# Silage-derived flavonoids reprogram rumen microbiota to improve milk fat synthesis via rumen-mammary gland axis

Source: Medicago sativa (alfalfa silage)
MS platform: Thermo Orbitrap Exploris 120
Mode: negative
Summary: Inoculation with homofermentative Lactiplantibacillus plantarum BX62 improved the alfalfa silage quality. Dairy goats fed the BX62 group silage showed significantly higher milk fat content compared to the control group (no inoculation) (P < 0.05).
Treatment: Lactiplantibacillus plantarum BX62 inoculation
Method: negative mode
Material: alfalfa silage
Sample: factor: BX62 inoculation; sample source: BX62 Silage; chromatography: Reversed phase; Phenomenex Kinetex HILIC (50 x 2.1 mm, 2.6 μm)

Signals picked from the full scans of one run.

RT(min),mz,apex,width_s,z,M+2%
3.01,357.0961,5.2e6,5,1,-
3.01,436.0810,4.2e6,4,2,-
3.01,311.0572,4.0e6,3,2,-
3.01,793.3366,3.9e6,3,1,-
3.01,253.0704,3.6e6,5,-,-
3.01,178.9976,2.4e6,7,-,-
3.01,285.1337,2.4e6,4,-,-
3.01,269.0440,2.4e6,4,-,-
3.01,177.0185,1.6e6,7,-,-
3.01,364.1973,1.5e6,3,-,-
3.01,283.1173,1.5e6,4,-,-
3.01,221.0446,1.4e6,5,-,-
3.01,362.1259,1.3e6,5,-,-
3.01,543.1598,1.2e6,4,-,-
3.01,609.1439,1.1e6,3,-,-
3.01,373.0908,1.1e6,7,-,-
3.01,291.0609,1.1e6,11,-,-
3.01,641.2787,1.1e6,2,-,-
3.01,313.0317,1.0e6,3,-,-
3.01,511.1744,1.0e6,2,-,-
3.01,178.0264,1.0e6,3,-,-
3.01,509.1113,9.8e5,3,-,-
3.01,667.3057,9.7e5,4,-,-
3.02,199.0966,4.7e6,3,-,-
3.02,346.1312,4.5e6,3,-,-
3.02,377.2163,4.0e6,5,1,-
3.02,153.0095,3.8e6,3,-,-
3.02,329.0897,3.6e6,4,-,-
3.02,563.2689,3.1e6,6,1,-
3.02,327.0853,2.2e6,5,-,-
3.02,277.0817,1.8e6,8,-,-
3.02,465.1022,1.6e6,2,-,-
3.02,443.1069,1.6e6,4,-,-
3.02,99.0083,1.5e6,3,-,-
3.02,302.1592,1.4e6,3,-,-
3.02,433.1490,1.1e6,5,-,-
3.02,303.1436,1.1e6,9,-,-
3.02,359.1234,1.0e6,3,-,-
3.02,134.0369,1.0e6,3,-,-
3.02,985.2936,2.9e6,4,1,-
3.02,303.0976,2.0e6,4,-,-
3.02,303.1800,1.7e6,11,-,-
3.02,539.2250,1.7e6,8,-,-
3.02,495.1151,1.7e6,4,-,-
3.02,339.0854,1.3e6,2,-,-
3.02,207.0652,1.2e6,4,-,-
3.02,709.2702,1.2e6,6,-,-
3.02,643.2218,1.2e6,2,-,-
3.02,625.2109,1.2e6,2,-,-
3.02,556.1918,1.1e6,4,-,-
3.02,255.0396,9.5e5,8,-,-
3.03,245.1379,4.7e6,4,1,-
3.03,492.1435,4.6e6,4,2,-
3.03,331.0444,4.6e6,3,1,-
3.03,331.2111,3.7e6,8,1,-
3.03,783.3835,1.8e6,3,1,-
3.03,419.1690,1.0e6,5,-,-
3.03,821.2375,9.5e5,4,-,-
3.03,261.1249,2.3e6,4,-,-
3.03,271.1902,2.2e6,4,-,-
3.03,844.1619,1.7e6,6,-,-
3.03,320.1522,1.6e6,3,-,-
3.03,813.2308,1.1e6,2,-,-
3.04,109.0289,5.9e6,6,-,-
3.04,237.1120,4.9e6,4,1,-
3.04,303.0496,3.0e6,3,-,-
3.04,294.1333,2.7e6,4,-,-
3.04,307.0447,2.2e6,7,-,-
3.04,523.1434,2.1e6,2,-,-
3.04,303.1336,2.0e6,4,-,-
3.04,401.1223,1.9e6,3,-,-
3.04,307.0917,1.7e6,2,2,-
3.04,551.2222,9.7e5,3,-,-
3.05,266.1021,6.5e6,4,1,-
3.05,135.0081,3.2e6,7,-,-
3.05,87.6923,2.6e6,2,-,-
3.05,394.1068,2.2e6,4,2,-
3.05,251.0550,2.1e6,4,-,-
3.05,509.0909,2.0e6,7,-,-
3.05,225.1485,1.8e6,6,-,-
3.05,494.1052,1.7e6,3,2,-
3.05,192.9957,1.5e6,4,-,-
3.05,314.0655,1.5e6,3,-,-
3.05,359.1117,1.0e6,3,-,-
3.05,419.1329,6.1e6,2,1,-
3.05,615.1899,4.2e6,4,1,-
3.05,507.1485,4.1e6,6,-,-
3.05,255.1225,3.9e6,3,-,-
3.05,591.1235,2.0e6,2,-,-
3.05,264.1228,1.6e6,3,-,-
3.05,345.1434,1.5e6,6,-,-
3.05,557.1847,9.6e5,3,-,-
3.06,261.1694,4.3e6,5,1,-
3.06,693.2763,3.0e6,3,1,-
3.06,325.1643,2.6e6,3,-,-
3.06,303.0879,1.0e6,4,-,-
3.06,373.1387,3.6e6,3,1,-
3.06,843.1586,3.2e6,6,-,-
3.06,751.2941,3.0e6,3,1,-
3.06,311.0756,2.4e6,3,-,-
3.06,805.2136,2.2e6,4,1,-
3.06,1015.3041,2.1e6,8,-,-
3.06,403.1381,2.0e6,6,-,-
3.06,273.0392,2.0e6,3,-,-
3.07,257.0549,7.1e6,4,2,-
3.07,353.0861,4.7e6,8,1,-
3.07,463.0863,3.4e6,3,-,-
3.07,383.0784,3.4e6,3,2,-
3.07,253.1064,3.0e6,6,1,-
3.07,524.2016,3.0e6,3,1,-
3.07,467.1574,1.8e6,4,-,-
3.07,401.1586,1.7e6,4,-,-
3.07,815.1618,1.7e6,4,1,-
3.07,491.1168,1.7e6,3,-,-
3.07,217.1435,1.3e6,3,-,-
3.07,529.2181,1.0e6,4,-,-
3.07,686.2231,9.9e5,4,-,-
3.07,431.1330,9.7e5,2,-,-
3.08,359.0781,5.3e6,4,1,-
3.08,759.2105,4.9e6,5,1,-
3.08,507.6504,2.7e6,5,2,-
3.08,767.1637,2.1e6,4,1,-
3.08,479.0997,1.7e6,4,2,-
3.08,422.0791,1.6e6,5,-,-
3.08,464.2050,1.3e6,4,-,-
3.08,494.0862,6.9e6,4,2,-
3.08,283.1538,6.0e6,4,1,-
3.08,411.1312,4.5e6,4,1,-
3.08,177.0549,4.1e6,3,-,-
3.08,320.1158,3.8e6,4,-,-
3.08,267.0862,2.9e6,4,-,-
3.08,195.1017,2.3e6,3,-,-
3.08,338.1594,2.3e6,3,-,-
3.08,195.1381,2.2e6,3,-,-
3.08,378.1760,1.9e6,3,-,-
3.08,631.2371,1.8e6,5,-,-
3.08,241.1433,1.5e6,8,-,-
3.08,463.1953,1.0e6,3,-,-
3.09,891.3617,3.8e6,4,1,18
3.09,887.6868,2.5e6,3,-,-
3.09,297.1694,2.2e6,3,-,-
3.09,329.1126,2.0e6,3,-,-
3.09,344.1699,1.8e6,5,-,-
3.09,447.1854,1.8e6,3,-,-
3.09,179.1068,1.5e6,3,-,-
3.09,301.0702,1.4e6,4,-,-
3.09,153.0314,1.3e6,5,-,-
3.09,509.5928,1.2e6,6,-,-
3.09,329.1703,1.1e6,3,-,-
3.09,98.5776,1.1e6,3,-,-
3.09,651.1900,9.6e5,5,-,-
3.09,295.0479,8.0e6,16,1,-
3.09,679.2190,7.9e6,3,1,12
3.09,591.1997,2.2e6,4,-,-
3.09,237.0758,1.6e6,6,-,-
3.09,223.0965,1.0e6,3,-,-
3.10,813.1483,4.9e6,4,1,-
3.10,663.2648,4.3e6,3,1,-
3.10,393.0479,3.8e6,4,1,-
3.10,373.1268,3.6e6,4,-,-
3.10,960.1970,2.9e6,3,2,-
3.10,459.1277,2.8e6,9,1,-
3.10,244.1180,2.5e6,4,-,-
3.10,333.1904,2.4e6,9,-,-
3.10,271.0599,1.6e6,3,-,-
3.10,872.1806,1.5e6,4,2,-
3.10,147.0445,1.4e6,4,-,-
3.10,567.1854,1.4e6,9,-,-
3.10,559.2011,1.1e6,3,-,-
3.10,1016.3078,9.7e5,7,-,-
3.11,553.2059,5.7e6,4,1,-
3.11,367.1016,4.6e6,3,1,-
3.11,273.1331,2.7e6,4,-,-
3.11,503.2476,2.3e6,3,-,-
3.11,651.3110,1.4e6,5,-,-
3.11,369.1324,1.3e6,3,-,-
3.11,800.1712,9.8e5,2,-,-
3.11,479.0809,5.0e6,4,2,-
3.11,695.1699,3.2e6,4,2,-
3.11,301.1754,1.2e6,5,-,-
3.11,510.1858,1.0e6,4,-,-
3.12,355.1022,1.7e6,5,-,-
3.12,200.0919,9.9e5,5,-,-
3.12,782.3101,9.5e5,2,-,-
3.12,363.1281,5.8e6,4,1,-
3.12,708.1753,3.7e6,4,1,-
3.12,1033.7076,3.7e6,3,2,-
3.12,287.1850,3.1e6,3,-,-
3.12,583.2005,3.1e6,3,1,-
3.12,462.2149,2.8e6,10,1,-
3.12,435.1858,2.0e6,3,-,-
3.12,397.1981,1.6e6,6,-,-
3.12,295.1174,1.6e6,5,-,-
3.12,275.1486,1.4e6,5,-,-
3.12,461.1461,1.4e6,5,-,-
3.12,293.0656,1.2e6,3,-,-
3.12,363.0708,1.2e6,3,-,-
3.12,364.1740,1.1e6,2,-,-
3.12,345.0961,1.1e6,2,-,-
3.13,537.2166,7.7e6,3,1,-
3.13,696.1769,5.4e6,3,2,-
3.13,943.1746,4.6e6,4,1,-
3.13,329.0645,4.3e6,4,1,-
3.13,309.0172,2.5e6,4,-,-
3.13,767.2588,2.1e6,5,1,-
3.13,466.1734,2.0e6,6,-,-
3.13,397.1395,1.6e6,2,-,-
3.13,268.1045,1.4e6,3,-,-
3.13,605.0217,1.4e6,2,-,-
3.13,725.3002,1.3e6,4,-,-
3.13,378.1538,1.2e6,4,-,-
3.14,757.1954,6.6e6,4,1,-
3.14,419.1691,4.2e6,3,1,-
3.14,237.1121,3.7e6,3,-,-
3.14,383.1253,3.3e6,4,2,-
3.14,867.3259,3.2e6,3,1,-
3.14,397.1131,2.9e6,5,-,-
3.14,395.1245,2.4e6,4,-,-
3.14,795.1825,2.2e6,3,-,-
3.14,781.3073,2.1e6,5,-,-
3.14,392.0727,1.4e6,3,-,-
3.14,781.1697,1.4e6,2,-,-
3.14,615.2409,1.3e6,5,-,-
3.14,207.0652,1.3e6,3,-,-
3.14,659.1227,1.3e6,2,-,-
3.14,464.0930,1.2e6,8,-,-
3.14,421.1854,1.2e6,2,-,-
3.14,387.1311,8.1e6,6,1,-
3.14,945.1893,5.4e6,5,2,-
3.14,305.1049,2.5e6,4,-,-
3.14,462.1894,1.9e6,4,-,-
3.14,387.1066,1.9e6,5,-,-
3.14,413.1459,1.9e6,3,-,-
3.14,527.1234,1.8e6,7,-,-
3.14,449.1638,1.4e6,4,-,-
3.14,258.0974,1.3e6,6,-,-
3.14,1021.2207,1.0e6,2,-,-
3.14,347.0756,1.0e6,3,-,-
3.15,819.2320,4.3e6,6,1,-
3.15,259.1174,3.5e6,5,-,-
3.15,429.1746,3.4e6,4,1,-
3.15,392.1696,2.1e6,3,1,-
3.15,307.1301,1.1e6,3,-,-
3.15,1018.2008,4.2e6,4,2,-
3.15,477.1018,3.6e6,3,1,-
3.15,681.1710,3.0e6,4,2,-
3.15,857.6761,2.2e6,4,-,-
3.15,417.1536,2.1e6,3,-,-
3.15,400.0700,2.0e6,5,2,-
3.15,421.0936,1.6e6,4,-,-
3.15,533.1860,1.3e6,2,-,-
3.15,561.2178,1.2e6,9,-,-
3.15,801.1457,1.2e6,3,-,-
3.15,629.2215,9.7e5,8,-,-
3.16,930.1855,6.4e6,4,2,-
3.16,339.1220,4.8e6,3,1,-
3.16,327.1223,4.6e6,3,1,-
3.16,120.0119,3.7e6,3,-,-
3.16,517.1901,2.9e6,4,1,-
3.16,300.1436,2.9e6,4,-,-
3.16,424.2172,2.3e6,5,-,-
3.16,242.1023,1.6e6,4,-,-
3.16,680.1648,1.5e6,5,2,-
3.16,211.1329,1.5e6,2,-,-
3.16,330.1543,1.4e6,3,-,-
3.16,541.1569,1.3e6,3,-,-
3.16,458.2377,1.3e6,10,-,-
3.16,649.1752,1.3e6,3,-,-
3.16,569.2018,1.2e6,4,-,-
3.16,273.1232,1.2e6,3,-,-
3.16,246.1158,1.1e6,2,-,-
3.16,1053.2477,1.0e6,5,-,-
3.16,713.3101,1.0e6,2,-,-
3.16,637.2958,9.4e5,5,-,-
3.16,915.1800,4.0e6,5,2,-
3.16,144.0447,2.9e6,3,-,-
3.16,667.1858,2.8e6,3,1,-
3.16,783.1380,2.7e6,4,1,-
3.16,843.1986,2.6e6,3,1,-
3.16,391.1603,2.6e6,10,-,-
3.16,95.2429,1.8e6,4,-,-
3.16,842.1700,1.8e6,3,2,-
3.16,319.1749,1.7e6,4,-,-
3.16,635.1598,1.6e6,3,-,-
3.16,265.1198,1.4e6,2,-,-
3.16,609.1506,1.2e6,6,-,-
3.16,246.0761,1.1e6,5,-,-
3.16,704.1366,1.1e6,5,-,-
3.16,333.1546,1.1e6,4,-,-
3.16,377.1710,9.9e5,2,-,-
3.16,595.1537,9.5e5,5,-,-
3.17,391.0653,5.5e6,5,2,-
3.17,451.0652,5.4e6,3,1,-
3.17,1003.6972,5.1e6,4,1,-
3.17,289.1643,4.6e6,10,-,-
3.17,793.2062,4.5e6,3,2,-
3.17,341.1378,4.1e6,3,-,-
3.17,247.1540,3.3e6,3,-,-
3.17,619.1926,2.4e6,3,1,-
3.17,393.0812,2.2e6,3,-,-
3.17,808.2111,1.9e6,2,2,-
3.17,295.0809,1.9e6,3,-,-
3.17,285.1331,1.8e6,7,-,-
3.17,725.1431,1.6e6,2,-,-
3.17,812.3183,1.5e6,5,-,-
3.17,435.2945,1.5e6,5,-,-
3.17,643.2374,1.5e6,3,-,-
3.17,375.2007,1.5e6,13,-,-
3.17,803.2344,1.3e6,3,-,-
3.17,671.2163,1.1e6,3,-,-
3.17,258.0904,1.0e6,2,-,-
3.17,624.6580,9.9e5,5,-,-
3.18,91.0549,4.7e6,3,-,-
3.18,615.1899,3.3e6,7,1,-
3.18,779.2885,1.6e6,9,1,-
3.18,475.1574,1.5e6,3,-,-
3.18,461.1801,1.5e6,3,-,-
3.18,445.1328,1.4e6,8,-,-
3.18,377.1444,1.4e6,4,-,-
3.18,799.1687,5.5e6,4,1,-
3.18,399.5823,3.8e6,4,2,-
3.18,988.1902,3.6e6,5,2,-
3.18,299.0544,3.5e6,4,-,-
3.18,778.2009,3.0e6,4,2,-
3.18,135.0445,2.1e6,4,-,-
3.18,315.1435,1.5e6,6,-,-
3.18,506.2123,1.4e6,4,-,-
3.18,417.1172,9.9e5,3,-,-
3.18,314.1230,9.8e5,6,-,-
3.19,630.2435,8.0e6,3,1,11
3.19,314.6179,3.2e6,4,2,-
3.19,263.0548,3.2e6,4,-,-
3.19,527.2109,2.3e6,3,1,-
3.19,360.2095,2.3e6,15,-,-
3.19,307.0917,1.7e6,8,-,-
3.19,796.1949,1.1e6,7,-,-
3.19,721.3255,9.4e5,2,-,-
3.20,511.1151,6.2e6,6,2,-
3.20,553.2061,4.1e6,4,1,-
3.20,678.1649,3.4e6,4,1,-
3.20,259.1539,3.4e6,4,-,-
3.20,421.0551,3.3e6,3,-,-
3.20,577.2379,3.0e6,3,-,-
3.20,703.1332,2.7e6,6,-,-
3.20,319.0446,2.1e6,4,-,-
3.20,143.0706,1.9e6,3,-,-
3.20,350.1441,1.5e6,3,-,-
3.20,328.1750,1.3e6,4,-,-
3.20,387.0733,5.6e6,3,1,-
3.20,575.3053,4.1e6,2,1,-
3.20,331.2111,3.5e6,3,-,-
3.20,475.0865,3.1e6,3,1,-
3.20,309.1310,1.8e6,3,-,-
3.20,269.1381,1.7e6,4,-,-
3.20,284.1488,1.5e6,3,-,-
3.20,706.3201,1.4e6,3,2,-
3.20,271.1900,1.4e6,3,-,-
3.20,538.2280,1.4e6,2,-,-
3.20,223.1077,1.3e6,3,-,-
3.21,373.1274,7.1e6,3,1,-
3.21,437.0496,5.0e6,4,1,-
3.21,227.1278,4.6e6,4,-,-
3.21,311.1487,3.5e6,5,-,-
3.21,358.1490,2.2e6,4,-,-
3.21,313.1645,1.8e6,4,-,-
3.21,307.1663,1.1e6,2,-,-
3.21,293.1021,1.1e6,3,-,-
3.21,551.1898,1.0e6,3,-,-
3.21,160.0396,9.7e5,2,-,-
3.21,344.1698,9.5e5,2,-,-
3.21,1023.2368,9.5e5,4,-,-
3.21,262.0709,3.3e6,3,-,-
3.21,613.2281,3.1e6,4,-,-
3.21,811.3129,2.7e6,7,-,-
3.21,617.2791,2.4e6,3,2,-
3.21,342.1541,1.7e6,3,-,-
3.21,497.1126,1.4e6,6,-,-
3.21,531.1700,1.3e6,10,-,-
3.21,839.3092,1.1e6,5,-,-
3.21,393.0987,1.1e6,3,-,-
3.21,891.2399,9.4e5,5,-,-
3.21,289.1279,9.4e5,13,-,-
3.21,788.2106,9.4e5,3,-,-
3.22,197.1173,6.8e6,3,1,-
3.22,406.0885,4.1e6,5,2,-
3.22,813.1871,3.1e6,4,1,-
3.22,258.1336,2.7e6,3,-,-
3.22,509.1101,1.8e6,4,-,-
3.22,522.1841,1.3e6,5,-,-
3.22,679.2595,1.2e6,3,-,-
3.22,735.3221,1.1e6,2,-,-
3.22,271.0603,1.1e6,3,-,-
3.23,373.1485,6.5e6,4,1,-
3.23,273.1694,4.0e6,10,-,-
3.23,307.0809,2.4e6,3,-,-
3.23,303.0892,1.9e6,4,-,-
3.23,307.1305,1.3e6,3,-,-
3.23,892.2470,1.1e6,5,-,-
3.23,297.0636,7.8e6,6,1,-
3.23,621.1436,7.4e6,3,1,-
